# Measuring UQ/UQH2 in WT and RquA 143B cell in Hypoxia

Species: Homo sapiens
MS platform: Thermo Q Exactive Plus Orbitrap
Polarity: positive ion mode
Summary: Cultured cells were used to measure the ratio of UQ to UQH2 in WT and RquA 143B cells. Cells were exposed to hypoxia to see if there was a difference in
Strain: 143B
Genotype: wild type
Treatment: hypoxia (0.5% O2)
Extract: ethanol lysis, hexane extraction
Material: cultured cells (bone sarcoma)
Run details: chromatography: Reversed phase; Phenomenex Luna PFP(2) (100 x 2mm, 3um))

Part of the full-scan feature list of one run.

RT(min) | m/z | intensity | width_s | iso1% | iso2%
6.98 | 709.517 | 4.5e4 | 200 | - | -
6.99 | 770.615 | 8.0e4 | 3 | - | -
7.03 | 895.713 | 3.9e4 | 2 | - | -
7.03 | 797.605 | 4.6e4 | 1 | - | -
7.03 | 770.592 | 8.8e4 | 3 | - | -
7.03 | 771.622 | 4.2e4 | 15 | - | -
7.04 | 908.775 | 7.0e4 | 7 | - | -
7.04 | 749.627 | 4.0e4 | 25 | - | -
7.05 | 902.831 | 4.8e4 | 8 | - | -
7.06 | 876.806 | 1.3e5 | 7 | - | -
7.06 | 907.775 | 1.1e5 | 6 | - | -
7.06 | 798.542 | 8.5e4 | 18 | 46 | -
7.06 | 602.616 | 6.0e4 | 79 | - | -
7.06 | 824.552 | 5.6e4 | 4 | 38 | -
7.06 | 923.746 | 1.1e5 | 7 | 67 | 43
7.06 | 617.641 | 5.0e4 | 3 | - | -
7.08 | 877.823 | 6.6e4 | 7 | - | -
7.09 | 824.527 | 4.7e4 | 1 | - | -
7.13 | 822.650 | 5.3e4 | 35 | - | -
7.14 | 856.741 | 1.1e5 | 7 | - | -
7.14 | 846.295 | 6.5e4 | 6 | 75 | -
7.14 | 797.626 | 4.6e4 | 2 | - | -
7.16 | 770.615 | 9.4e4 | 11 | - | -
7.16 | 851.796 | 6.0e4 | 6 | 31 | -
7.16 | 824.552 | 4.7e4 | 3 | 46 | -
7.16 | 848.296 | 4.0e4 | 6 | - | -
7.16 | 617.645 | 4.3e4 | 1 | - | -
7.16 | 857.746 | 3.9e4 | 7 | - | -
7.17 | 797.603 | 5.1e4 | 1 | - | -
7.17 | 850.793 | 1.0e5 | 7 | - | -
7.19 | 824.528 | 5.8e4 | 4 | 44 | -
7.20 | 799.520 | 3.8e4 | 7 | - | -
7.22 | 797.604 | 4.8e4 | 1 | - | -
7.22 | 770.592 | 8.0e4 | 2 | - | -
7.23 | 824.526 | 3.9e4 | 1 | - | -
7.24 | 845.708 | 5.1e4 | 8 | - | -
7.24 | 829.723 | 5.1e4 | 3 | 54 | -
7.25 | 797.627 | 5.1e4 | 2 | - | -
7.26 | 798.518 | 8.7e4 | 2 | - | -
7.26 | 822.628 | 4.3e4 | 2 | - | -
7.26 | 617.641 | 3.9e4 | 1 | - | -
7.26 | 824.530 | 5.6e4 | 2 | - | -
7.27 | 770.593 | 8.8e4 | 2 | - | -
7.27 | 878.583 | 4.0e4 | 9 | - | -
7.28 | 829.728 | 4.3e4 | 7 | - | -
7.31 | 798.541 | 7.5e4 | 3 | - | -
7.31 | 800.562 | 3.9e4 | 23 | - | -
7.31 | 822.652 | 5.1e4 | 6 | 62 | -
7.31 | 822.625 | 4.9e4 | 1 | - | -
7.33 | 824.555 | 5.3e4 | 1 | - | -
7.33 | 799.521 | 3.8e4 | 1 | - | -
7.38 | 771.623 | 3.9e4 | 3 | - | -
7.38 | 824.528 | 6.1e4 | 3 | - | -
7.38 | 800.561 | 4.5e4 | 4 | - | -
7.38 | 617.644 | 4.0e4 | 4 | - | -
7.39 | 797.628 | 6.1e4 | 7 | - | -
7.41 | 770.593 | 8.8e4 | 9 | 42 | -
7.41 | 824.529 | 6.1e4 | 3 | 53 | -
7.41 | 617.631 | 4.0e4 | 2 | - | -
7.42 | 722.492 | 5.3e4 | 23 | - | -
7.42 | 771.622 | 3.9e4 | 2 | - | -
7.44 | 722.492 | 4.6e4 | 1 | - | -
7.46 | 800.562 | 3.9e4 | 11 | - | -
7.47 | 799.516 | 4.0e4 | 3 | - | -
7.47 | 770.616 | 1.1e5 | 13 | - | -
7.47 | 771.601 | 4.0e4 | 2 | - | -
7.48 | 869.743 | 5.0e4 | 8 | 62 | -
7.49 | 771.623 | 4.9e4 | 11 | - | -
7.50 | 722.511 | 4.4e4 | 4 | - | -
7.51 | 749.629 | 4.3e4 | 33 | - | -
7.52 | 722.490 | 4.4e4 | 1 | - | -
7.53 | 798.648 | 3.7e4 | 26 | - | -
7.53 | 722.511 | 4.0e4 | 2 | - | -
7.54 | 917.812 | 4.3e4 | 5 | 76 | -
7.55 | 799.542 | 4.1e4 | 6 | - | -
7.56 | 896.718 | 4.6e4 | 24 | - | -
7.56 | 921.740 | 4.5e4 | 38 | 58 | 88
7.57 | 797.605 | 5.1e4 | 1 | - | -
7.57 | 605.612 | 4.9e4 | 10 | 63 | -
7.59 | 770.593 | 9.2e4 | 3 | - | -
7.59 | 823.656 | 3.8e4 | 25 | - | -
7.60 | 617.643 | 4.0e4 | 1 | - | -
7.60 | 722.490 | 5.3e4 | 4 | - | -
7.63 | 824.552 | 4.3e4 | 1 | - | -
7.63 | 722.492 | 4.9e4 | 2 | - | -
7.64 | 799.521 | 3.8e4 | 2 | - | -
7.66 | 771.621 | 4.4e4 | 5 | - | -
7.67 | 797.629 | 6.1e4 | 22 | - | -
7.67 | 824.527 | 5.3e4 | 4 | - | -
7.68 | 722.492 | 5.2e4 | 1 | - | -
7.68 | 770.594 | 8.5e4 | 1 | - | -
7.69 | 824.552 | 5.8e4 | 3 | - | -
7.69 | 910.795 | 5.7e4 | 9 | - | -
7.69 | 799.520 | 4.2e4 | 1 | - | -
7.69 | 927.754 | 4.0e4 | 11 | - | -
7.69 | 896.717 | 4.0e4 | 9 | - | -
7.70 | 796.620 | 1.2e5 | 57 | - | -
7.70 | 926.763 | 6.0e4 | 9 | - | -
7.70 | 925.759 | 1.0e5 | 8 | - | -
7.70 | 909.791 | 9.8e4 | 9 | - | -
